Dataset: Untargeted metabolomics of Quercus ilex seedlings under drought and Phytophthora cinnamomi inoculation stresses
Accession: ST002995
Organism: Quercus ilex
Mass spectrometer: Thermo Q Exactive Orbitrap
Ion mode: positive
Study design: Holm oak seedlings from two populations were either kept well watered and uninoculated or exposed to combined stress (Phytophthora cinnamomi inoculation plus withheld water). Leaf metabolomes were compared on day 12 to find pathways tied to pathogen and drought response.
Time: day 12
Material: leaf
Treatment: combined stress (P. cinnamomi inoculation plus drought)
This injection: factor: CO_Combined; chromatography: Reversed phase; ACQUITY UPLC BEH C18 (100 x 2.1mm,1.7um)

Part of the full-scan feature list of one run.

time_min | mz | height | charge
5.96 | 595.214 | 4.5e6 | 1
5.96 | 425.201 | 2.2e6 | 1
5.96 | 442.227 | 1.8e6 | -
5.96 | 407.190 | 1.2e6 | -
5.97 | 345.133 | 3.7e6 | 1
5.97 | 375.143 | 3.5e6 | 1
5.97 | 347.148 | 4.2e6 | 1
5.97 | 205.080 | 3.5e6 | 2
5.97 | 741.404 | 2.7e6 | 1
5.97 | 214.085 | 2.0e6 | 2
5.97 | 205.143 | 1.5e6 | -
5.97 | 165.127 | 1.3e6 | -
5.97 | 965.412 | 1.3e6 | 1
5.98 | 149.132 | 1.2e7 | 1
5.98 | 135.080 | 9.4e6 | 1
5.98 | 107.085 | 6.1e6 | 1
5.98 | 121.101 | 5.1e6 | 1
5.98 | 390.179 | 4.4e6 | 2
5.98 | 455.158 | 4.3e6 | 1
5.98 | 173.132 | 4.3e6 | 1
5.98 | 163.148 | 3.9e6 | 1
5.98 | 409.161 | 3.3e6 | -
5.98 | 507.112 | 3.0e6 | 1
5.98 | 353.195 | 2.9e6 | 1
5.98 | 424.117 | 2.5e6 | 1
5.98 | 105.070 | 1.8e6 | -
5.98 | 221.093 | 2.4e6 | 2
5.98 | 147.116 | 2.0e6 | -
5.98 | 122.072 | 1.6e6 | -
5.98 | 403.157 | 1.4e6 | -
5.99 | 517.263 | 2.0e6 | 1
5.99 | 337.209 | 1.8e6 | -
5.99 | 315.227 | 1.4e6 | -
5.99 | 477.211 | 1.1e7 | 1
5.99 | 163.075 | 3.9e6 | 1
5.99 | 476.212 | 3.7e6 | -
5.99 | 459.201 | 3.4e6 | 1
5.99 | 899.402 | 3.3e6 | 1
5.99 | 343.153 | 2.7e6 | 1
5.99 | 345.169 | 2.7e6 | -
5.99 | 221.117 | 2.4e6 | -
5.99 | 441.190 | 2.1e6 | 1
5.99 | 181.086 | 1.9e6 | -
5.99 | 463.122 | 1.6e6 | -
5.99 | 385.163 | 1.5e6 | -
5.99 | 163.060 | 1.4e6 | -
6.00 | 524.248 | 9.1e6 | 1
6.00 | 249.109 | 6.6e6 | 1
6.00 | 193.049 | 5.8e6 | 1
6.00 | 227.164 | 5.6e6 | 1
6.00 | 249.146 | 3.7e6 | 1
6.00 | 168.102 | 1.6e6 | -
6.00 | 353.157 | 1.3e6 | -
6.01 | 171.149 | 5.1e6 | 1
6.01 | 287.054 | 3.0e6 | -
6.01 | 473.162 | 2.9e6 | 1
6.01 | 475.178 | 1.8e6 | 1
6.01 | 433.206 | 1.6e6 | 1
6.01 | 459.183 | 1.4e6 | -
6.01 | 449.107 | 9.5e6 | 1
6.01 | 511.178 | 5.6e6 | 1
6.02 | 471.089 | 3.6e6 | 1
6.02 | 340.259 | 3.6e6 | 2
6.02 | 489.230 | 1.8e6 | 1
6.02 | 615.133 | 1.6e6 | 1
6.03 | 517.224 | 1.2e7 | 1
6.03 | 211.096 | 4.2e6 | 1
6.03 | 327.158 | 2.4e6 | 1
6.03 | 495.243 | 2.3e6 | 1
6.04 | 416.797 | 1.2e7 | 2
6.04 | 810.605 | 2.7e6 | 1
6.04 | 525.230 | 1.7e6 | 1
6.04 | 219.101 | 2.2e6 | 1
6.04 | 335.133 | 1.7e6 | 1
6.04 | 522.181 | 1.6e6 | 1
6.05 | 527.136 | 4.4e6 | 1
6.05 | 145.086 | 1.9e6 | -
6.05 | 575.172 | 1.5e6 | 1
6.05 | 211.169 | 8.9e6 | 1
6.05 | 251.161 | 4.2e6 | 1
6.05 | 415.195 | 1.3e6 | -
6.06 | 539.269 | 4.9e6 | 1
6.06 | 193.158 | 2.4e6 | 1
6.06 | 556.295 | 2.8e6 | 1
6.06 | 289.112 | 2.1e6 | 2
6.07 | 427.193 | 2.9e6 | 1
6.07 | 129.054 | 2.7e6 | 1
6.07 | 411.198 | 9.0e6 | 1
6.07 | 225.148 | 4.8e6 | 1
6.07 | 461.143 | 3.3e6 | 1
6.07 | 361.164 | 2.6e6 | 1
6.07 | 83.085 | 1.5e6 | -
6.08 | 317.065 | 4.6e6 | 1
6.08 | 409.146 | 2.0e6 | 1
6.09 | 509.128 | 3.9e6 | 1
6.09 | 331.153 | 3.2e6 | -
6.09 | 417.282 | 3.2e6 | 1
6.09 | 129.054 | 2.6e6 | -
6.09 | 531.110 | 2.0e6 | 1
6.09 | 383.146 | 1.5e6 | 1
